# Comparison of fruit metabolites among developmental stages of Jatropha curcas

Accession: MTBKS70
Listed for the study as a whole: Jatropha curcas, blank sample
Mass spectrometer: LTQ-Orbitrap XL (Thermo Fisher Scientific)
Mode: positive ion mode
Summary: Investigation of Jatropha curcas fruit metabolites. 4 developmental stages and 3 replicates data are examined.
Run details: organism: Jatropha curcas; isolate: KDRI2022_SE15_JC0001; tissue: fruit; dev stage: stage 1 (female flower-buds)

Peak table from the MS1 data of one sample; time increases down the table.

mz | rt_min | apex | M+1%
563.305 | 26.44 | 8.0e4 | 31
293.102 | 26.47 | 9.4e4 | 22
495.258 | 26.47 | 9.4e4 | 28
480.149 | 26.47 | 6.5e4 | -
171.149 | 26.54 | 3.3e5 | -
371.170 | 26.60 | 7.4e4 | 25
229.141 | 26.69 | 2.3e5 | 13
301.164 | 26.69 | 1.5e5 | 15
245.115 | 26.69 | 1.0e5 | -
316.157 | 26.69 | 6.4e4 | -
238.201 | 26.72 | 2.0e5 | 12
132.004 | 26.72 | 1.2e5 | -
151.096 | 26.72 | 9.4e4 | -
634.300 | 26.72 | 6.2e4 | 38
227.164 | 26.75 | 1.2e5 | 17
538.285 | 26.75 | 1.2e5 | 28
334.237 | 26.85 | 2.0e5 | 25
466.264 | 26.88 | 3.2e5 | 20
431.227 | 26.88 | 1.6e5 | 21
413.216 | 26.88 | 8.4e4 | 19
269.174 | 26.88 | 7.5e4 | -
372.274 | 26.88 | 7.3e4 | -
1011.203 | 26.88 | 5.8e4 | 62
993.192 | 26.91 | 7.9e4 | -
171.149 | 26.94 | 3.5e5 | -
201.993 | 26.94 | 6.0e4 | -
206.081 | 27.01 | 3.7e5 | 14
289.070 | 27.01 | 1.0e5 | 11
367.151 | 27.01 | 7.9e4 | -
219.101 | 27.07 | 2.0e5 | 17
595.144 | 27.10 | 3.0e5 | 30
550.321 | 27.10 | 6.6e4 | -
451.290 | 27.13 | 1.3e5 | 21
331.154 | 27.17 | 3.1e5 | 22
209.081 | 27.26 | 8.6e4 | -
387.165 | 27.35 | 5.8e4 | -
1123.677 | 27.39 | 3.8e5 | 65
481.237 | 27.39 | 2.9e5 | 27
299.107 | 27.39 | 2.1e5 | 14
154.562 | 27.39 | 1.7e5 | 16
162.548 | 27.39 | 1.6e5 | 14
193.122 | 27.39 | 1.1e5 | -
246.170 | 27.39 | 1.0e5 | -
248.117 | 27.39 | 9.6e4 | -
146.573 | 27.39 | 9.4e4 | -
281.096 | 27.39 | 9.3e4 | 18
175.075 | 27.39 | 8.9e4 | 20
501.243 | 27.39 | 7.8e4 | -
147.568 | 27.39 | 7.6e4 | -
511.198 | 27.39 | 6.7e4 | -
163.567 | 27.39 | 6.2e4 | -
273.107 | 27.39 | 6.1e4 | -
283.151 | 27.42 | 1.7e5 | 13
324.089 | 27.42 | 1.0e5 | 18
417.118 | 27.45 | 1.7e5 | 26
421.149 | 27.48 | 7.8e4 | -
260.185 | 27.51 | 1.7e5 | 17
306.227 | 27.51 | 1.1e5 | 18
599.306 | 27.51 | 7.5e4 | -
199.180 | 27.51 | 7.0e4 | -
179.070 | 27.51 | 6.9e4 | -
538.285 | 27.51 | 6.1e4 | -
278.196 | 27.54 | 1.7e5 | 12
243.159 | 27.54 | 7.2e4 | -
678.361 | 27.64 | 1.5e5 | 33
443.227 | 27.67 | 1.0e5 | -
461.237 | 27.70 | 1.2e5 | 25
451.232 | 27.79 | 7.4e4 | -
471.346 | 27.82 | 1.1e5 | 27
818.913 | 27.86 | 1.4e5 | -
171.149 | 27.89 | 3.1e5 | -
493.227 | 27.89 | 7.2e4 | -
819.415 | 27.89 | 6.8e4 | -
600.294 | 27.92 | 1.2e5 | 32
406.243 | 27.95 | 6.5e4 | -
645.420 | 28.05 | 6.8e4 | 31
171.149 | 28.08 | 3.2e5 | -
235.176 | 28.08 | 6.4e4 | -
231.159 | 28.11 | 1.8e5 | -
235.185 | 28.11 | 1.1e5 | -
187.133 | 28.11 | 1.0e5 | -
533.296 | 28.11 | 9.3e4 | 30
551.351 | 28.14 | 9.9e4 | -
456.280 | 28.36 | 8.4e4 | 17
345.060 | 28.46 | 2.2e5 | 19
414.230 | 28.46 | 6.1e4 | -
676.150 | 28.49 | 1.2e5 | 33
545.332 | 28.55 | 3.0e5 | 28
575.378 | 28.58 | 6.5e4 | -
289.070 | 28.61 | 3.5e5 | 19
683.399 | 28.74 | 7.4e4 | 27
639.337 | 29.03 | 2.8e5 | 34
692.385 | 29.03 | 2.6e5 | 35
697.340 | 29.03 | 6.6e4 | -
477.284 | 29.09 | 6.2e4 | 36
600.294 | 29.12 | 4.8e5 | 27
401.159 | 29.12 | 6.2e4 | -
329.232 | 29.15 | 1.2e5 | 15
909.393 | 29.21 | 6.8e4 | -
229.143 | 29.21 | 6.7e4 | -
501.305 | 29.28 | 7.1e4 | -
1118.722 | 29.31 | 1.8e5 | -
307.102 | 29.34 | 2.2e5 | 11
478.264 | 29.37 | 4.5e5 | 26
171.149 | 29.37 | 3.3e5 | -
507.295 | 29.37 | 7.4e4 | 25
510.282 | 29.40 | 1.4e5 | 18
245.138 | 29.43 | 6.2e4 | -
228.136 | 29.43 | 5.8e4 | -
181.086 | 29.56 | 8.1e4 | -
209.153 | 29.59 | 5.8e4 | -
611.342 | 29.69 | 3.2e5 | 31
306.175 | 29.69 | 1.9e5 | 37
367.188 | 29.78 | 9.0e4 | -
235.176 | 29.85 | 6.2e4 | -
171.149 | 29.88 | 3.1e5 | -
331.248 | 29.91 | 9.4e4 | -
341.138 | 29.97 | 1.3e5 | 22
345.263 | 30.00 | 4.2e5 | 26
385.256 | 30.00 | 8.5e4 | -
363.274 | 30.00 | 8.4e4 | 22
213.148 | 30.04 | 5.5e5 | 11
351.214 | 30.04 | 5.4e5 | 20
195.138 | 30.04 | 4.6e5 | 12
679.439 | 30.04 | 3.2e5 | 35
487.326 | 30.04 | 2.7e5 | 31
211.169 | 30.04 | 2.7e5 | 12
657.457 | 30.04 | 2.6e5 | 32
204.606 | 30.04 | 1.6e5 | 24
399.195 | 30.04 | 1.5e5 | 22
367.188 | 30.04 | 1.4e5 | 21
352.248 | 30.04 | 1.3e5 | 20
173.117 | 30.04 | 1.3e5 | 14
674.483 | 30.04 | 1.2e5 | 34
681.415 | 30.04 | 1.2e5 | 39
235.169 | 30.04 | 1.1e5 | -
155.107 | 30.04 | 1.1e5 | -
383.151 | 30.04 | 9.3e4 | 18
193.159 | 30.04 | 8.0e4 | -
974.527 | 30.04 | 7.1e4 | 105
360.274 | 30.04 | 7.0e4 | 25
573.363 | 30.04 | 7.0e4 | 42
478.264 | 30.04 | 6.6e4 | 33
471.346 | 30.07 | 2.3e5 | 31
374.290 | 30.07 | 8.0e4 | 28
1119.725 | 30.10 | 1.4e5 | -
235.175 | 30.10 | 6.1e4 | -
457.279 | 30.13 | 2.5e5 | 27
552.329 | 30.16 | 3.6e5 | 29
493.315 | 30.16 | 9.0e4 | 29
579.352 | 30.16 | 8.1e4 | 37
209.117 | 30.19 | 2.3e5 | 12
244.154 | 30.19 | 9.0e4 | -
1139.651 | 30.19 | 8.8e4 | -
258.170 | 30.19 | 8.4e4 | -
597.363 | 30.19 | 6.8e4 | 37
227.128 | 30.22 | 5.0e5 | 13
272.185 | 30.22 | 1.4e5 | 16
249.109 | 30.22 | 1.1e5 | 13
334.295 | 30.26 | 8.0e4 | -
562.322 | 30.32 | 6.1e4 | 26
573.305 | 30.50 | 7.1e4 | 24
273.083 | 30.53 | 3.5e5 | 19
197.041 | 30.53 | 1.4e5 | 22
273.094 | 30.53 | 9.2e4 | -
273.055 | 30.53 | 8.9e4 | -
273.058 | 30.53 | 8.0e4 | -
569.102 | 30.56 | 4.6e5 | 33
368.021 | 30.56 | 1.9e5 | 19
153.017 | 30.56 | 9.2e4 | -
205.028 | 30.56 | 8.1e4 | 33
645.292 | 30.56 | 6.7e4 | 42
167.013 | 30.56 | 5.9e4 | -
357.028 | 30.56 | 5.8e4 | -
273.080 | 30.59 | 4.0e5 | 17
273.066 | 30.59 | 1.2e5 | 10
552.329 | 30.59 | 7.3e4 | -
273.052 | 30.59 | 5.9e4 | -
273.091 | 30.61 | 1.1e5 | 24
455.352 | 30.64 | 8.0e4 | 33
486.687 | 30.76 | 9.0e4 | 49
956.403 | 30.76 | 6.3e4 | 63
551.319 | 30.79 | 8.1e4 | -
535.326 | 30.89 | 7.1e4 | 41
443.300 | 30.95 | 4.8e5 | 27
235.175 | 30.95 | 5.8e4 | -
303.086 | 30.99 | 3.1e5 | 15
171.149 | 30.99 | 2.9e5 | -
235.176 | 30.99 | 7.4e4 | -
552.329 | 31.02 | 7.5e4 | 22
413.253 | 31.14 | 8.5e4 | -
145.068 | 31.17 | 9.5e4 | -
173.117 | 31.17 | 6.2e4 | -
523.290 | 31.27 | 5.7e5 | 30
455.352 | 31.30 | 4.1e5 | 33
473.362 | 31.30 | 3.1e5 | 33
295.226 | 31.33 | 4.2e5 | 18
213.148 | 31.33 | 3.8e5 | 13
195.138 | 31.33 | 2.8e5 | 12
353.229 | 31.33 | 1.8e5 | 23
313.237 | 31.33 | 1.4e5 | 25
205.614 | 31.33 | 8.6e4 | 22
583.311 | 31.33 | 6.7e4 | 22
680.400 | 31.45 | 1.3e5 | 50
483.310 | 31.45 | 1.0e5 | 32
501.321 | 31.45 | 1.0e5 | 34
155.107 | 31.45 | 6.6e4 | -
173.117 | 31.51 | 1.0e5 | -
711.337 | 31.51 | 8.5e4 | 38
235.176 | 31.51 | 6.9e4 | -
309.167 | 31.67 | 3.0e5 | 18
325.141 | 31.67 | 7.1e4 | -
385.258 | 31.67 | 6.8e4 | -
332.243 | 31.67 | 6.1e4 | -
485.310 | 31.70 | 5.0e5 | 28
467.300 | 31.70 | 7.1e4 | 29
244.190 | 31.76 | 3.3e5 | 12
226.180 | 31.76 | 7.3e4 | -
491.300 | 31.80 | 5.0e5 | 32
235.174 | 31.80 | 7.2e4 | -
271.060 | 31.83 | 1.6e5 | 18
303.216 | 31.83 | 5.9e4 | 17
327.216 | 31.92 | 1.4e5 | 13
309.206 | 31.92 | 1.1e5 | 19
171.149 | 31.95 | 2.9e5 | -
521.274 | 31.95 | 7.6e4 | -
534.318 | 31.95 | 6.8e4 | 20
546.278 | 32.08 | 8.4e4 | -
399.274 | 32.11 | 3.1e5 | 22
1119.725 | 32.11 | 1.5e5 | -
551.351 | 32.11 | 1.1e5 | -
309.167 | 32.14 | 1.0e5 | 11
511.326 | 32.14 | 6.8e4 | 32
211.133 | 32.14 | 6.7e4 | -
269.175 | 32.17 | 9.7e4 | -
818.412 | 32.21 | 1.8e5 | -
102.128 | 32.21 | 1.5e5 | 8
1120.729 | 32.21 | 6.0e4 | -
479.263 | 32.24 | 3.6e5 | 27
1118.722 | 32.24 | 2.4e5 | -
237.187 | 32.24 | 8.6e4 | -
476.277 | 32.39 | 1.5e5 | 23
287.055 | 32.46 | 1.2e5 | -
281.174 | 32.58 | 1.7e5 | 18
321.167 | 32.58 | 7.8e4 | 19
197.154 | 32.68 | 7.0e4 | -
179.143 | 32.68 | 6.1e4 | -
253.216 | 32.71 | 6.7e4 | -
289.237 | 32.74 | 5.9e5 | 17
291.195 | 32.74 | 4.0e5 | 16
344.243 | 32.74 | 3.8e5 | 18
271.227 | 32.74 | 2.7e5 | 16
365.172 | 32.74 | 9.6e4 | -
550.314 | 32.74 | 6.0e4 | 25
463.266 | 32.77 | 1.2e5 | 21
423.274 | 32.77 | 1.0e5 | 28
235.175 | 32.86 | 7.0e4 | -
191.164 | 32.90 | 1.2e5 | 12
214.180 | 32.93 | 7.0e4 | -
455.351 | 32.99 | 2.9e5 | 32
369.227 | 32.99 | 1.2e5 | 27
437.341 | 32.99 | 5.9e4 | 37
473.362 | 33.02 | 1.4e5 | 34
226.155 | 33.05 | 5.8e4 | -
350.232 | 33.08 | 2.4e5 | 23
291.195 | 33.08 | 2.0e5 | 22
251.164 | 33.08 | 6.8e4 | -
372.274 | 33.12 | 3.4e5 | 22
365.172 | 33.12 | 3.2e5 | 17
358.258 | 33.12 | 2.7e5 | 28
675.407 | 33.12 | 1.9e5 | 34
551.853 | 33.12 | 6.7e4 | -
171.149 | 33.15 | 2.8e5 | -
492.272 | 33.15 | 1.0e5 | 32
513.305 | 33.24 | 5.8e4 | 32
195.138 | 33.31 | 7.3e4 | -
447.214 | 33.43 | 7.7e4 | 22
536.334 | 33.53 | 4.6e5 | 30
423.274 | 33.53 | 7.8e4 | 15
466.292 | 33.59 | 1.3e5 | -
275.200 | 33.65 | 8.8e4 | -
450.269 | 33.65 | 8.4e4 | 12
431.255 | 33.68 | 7.2e4 | -
201.148 | 33.71 | 1.0e5 | 12
337.273 | 33.71 | 7.3e4 | 23
235.175 | 33.75 | 6.6e4 | -
349.198 | 33.78 | 3.1e5 | 22
344.243 | 33.78 | 1.3e5 | 18
365.172 | 33.78 | 7.3e4 | 22
245.175 | 33.78 | 6.4e4 | 19
360.274 | 33.81 | 8.5e4 | -
491.300 | 33.81 | 7.2e4 | -
449.266 | 33.84 | 3.4e5 | -
236.177 | 33.84 | 5.8e4 | -
365.229 | 34.00 | 1.4e5 | 19
545.943 | 34.00 | 1.1e5 | -
275.200 | 34.00 | 8.0e4 | 29
435.237 | 34.03 | 2.6e5 | 26
397.258 | 34.06 | 4.8e5 | 23
235.176 | 34.06 | 7.3e4 | -
419.240 | 34.06 | 6.6e4 | 30
355.248 | 34.15 | 3.4e5 | 20
407.240 | 34.15 | 9.2e4 | 26
205.143 | 34.19 | 1.2e5 | 13
535.287 | 34.25 | 1.9e5 | 31
316.284 | 34.25 | 1.7e5 | 17
530.332 | 34.25 | 1.6e5 | 34
477.284 | 34.25 | 1.4e5 | 27
551.261 | 34.25 | 5.8e4 | -
495.295 | 34.28 | 8.6e4 | 18
102.034 | 34.31 | 6.4e4 | -
360.238 | 34.34 | 5.8e4 | -
811.918 | 34.38 | 2.7e5 | -
351.214 | 34.40 | 4.3e5 | 20
329.232 | 34.40 | 3.2e5 | 21
293.211 | 34.40 | 1.6e5 | 22
346.259 | 34.40 | 1.1e5 | 22
567.314 | 34.40 | 1.0e5 | 37
552.329 | 34.46 | 2.6e5 | 32
534.319 | 34.50 | 3.0e5 | 29
343.295 | 34.56 | 8.5e4 | 18
706.140 | 34.62 | 1.4e5 | 31
324.217 | 34.65 | 4.4e5 | 22
346.199 | 34.65 | 1.2e5 | 22
362.173 | 34.65 | 6.4e4 | -
230.248 | 34.78 | 2.1e5 | 13
235.187 | 34.81 | 5.7e4 | 15
349.198 | 34.84 | 2.6e5 | 24
269.211 | 34.90 | 2.7e5 | 15
251.200 | 34.90 | 2.5e5 | 17
309.203 | 34.90 | 2.0e5 | 18
304.248 | 34.90 | 1.0e5 | 15
325.177 | 34.90 | 5.9e4 | -
415.197 | 34.93 | 6.3e4 | -
431.219 | 34.97 | 7.1e4 | -
541.280 | 35.03 | 2.9e5 | -
199.133 | 35.03 | 1.7e5 | 11
228.268 | 35.03 | 1.7e5 | 16
331.188 | 35.06 | 2.5e5 | 18
291.195 | 35.06 | 2.2e5 | -
309.206 | 35.12 | 1.3e5 | 22
487.341 | 35.15 | 2.5e5 | 31
505.352 | 35.15 | 1.0e5 | 31
409.256 | 35.15 | 1.0e5 | 19
469.331 | 35.15 | 8.7e4 | 35
407.240 | 35.18 | 1.2e5 | 21
363.156 | 35.18 | 8.3e4 | 19
342.227 | 35.18 | 7.5e4 | 21
347.182 | 35.22 | 3.2e5 | 25
232.122 | 35.22 | 8.7e4 | 21
325.201 | 35.22 | 7.4e4 | 20
167.078 | 35.25 | 1.5e5 | 17
146.564 | 35.25 | 8.6e4 | -
308.094 | 35.25 | 8.5e4 | 18
159.089 | 35.25 | 5.8e4 | 16
155.570 | 35.25 | 5.8e4 | -
235.185 | 35.28 | 9.7e4 | -
967.598 | 35.28 | 7.1e4 | 51
367.245 | 35.31 | 1.3e5 | 16
365.229 | 35.31 | 6.3e4 | 21
235.174 | 35.46 | 6.5e4 | -
331.188 | 35.56 | 1.6e5 | -
250.177 | 35.62 | 3.0e5 | 14
347.183 | 35.68 | 2.6e5 | 19
342.227 | 35.68 | 7.2e4 | 26
325.201 | 35.71 | 7.1e4 | 21
305.172 | 35.74 | 6.5e4 | -
445.256 | 35.80 | 8.0e4 | 28
407.255 | 35.90 | 6.9e4 | 27
335.183 | 35.93 | 9.2e4 | 15
1021.645 | 35.93 | 6.9e4 | -
483.310 | 35.96 | 7.0e4 | 32
383.258 | 35.96 | 5.9e4 | 21
611.287 | 35.99 | 1.3e5 | -
367.245 | 35.99 | 9.9e4 | 24
405.263 | 36.02 | 2.6e5 | 30
381.243 | 36.02 | 8.6e4 | 13
409.256 | 36.08 | 8.2e4 | 25
350.290 | 36.15 | 8.0e4 | -
115.112 | 36.15 | 7.2e4 | -
294.264 | 36.18 | 5.3e5 | 19
280.248 | 36.18 | 4.3e5 | 14
287.162 | 36.18 | 2.4e5 | 13
173.154 | 36.18 | 2.4e5 | 8
249.210 | 36.18 | 1.1e5 | -
249.201 | 36.18 | 9.1e4 | -
249.212 | 36.18 | 8.1e4 | -
514.389 | 36.18 | 8.0e4 | 24
455.362 | 36.18 | 6.1e4 | -
533.420 | 36.21 | 2.4e5 | 40
419.331 | 36.21 | 2.2e5 | 33
326.703 | 36.21 | 1.2e5 | 36
425.341 | 36.21 | 1.1e5 | 25
1055.598 | 36.21 | 9.4e4 | 120
491.373 | 36.24 | 3.5e5 | 29
801.588 | 36.27 | 1.3e5 | 53
363.214 | 36.27 | 6.7e4 | -
349.177 | 36.30 | 2.6e5 | 20
353.232 | 36.30 | 1.7e5 | 24
342.264 | 36.30 | 9.7e4 | -
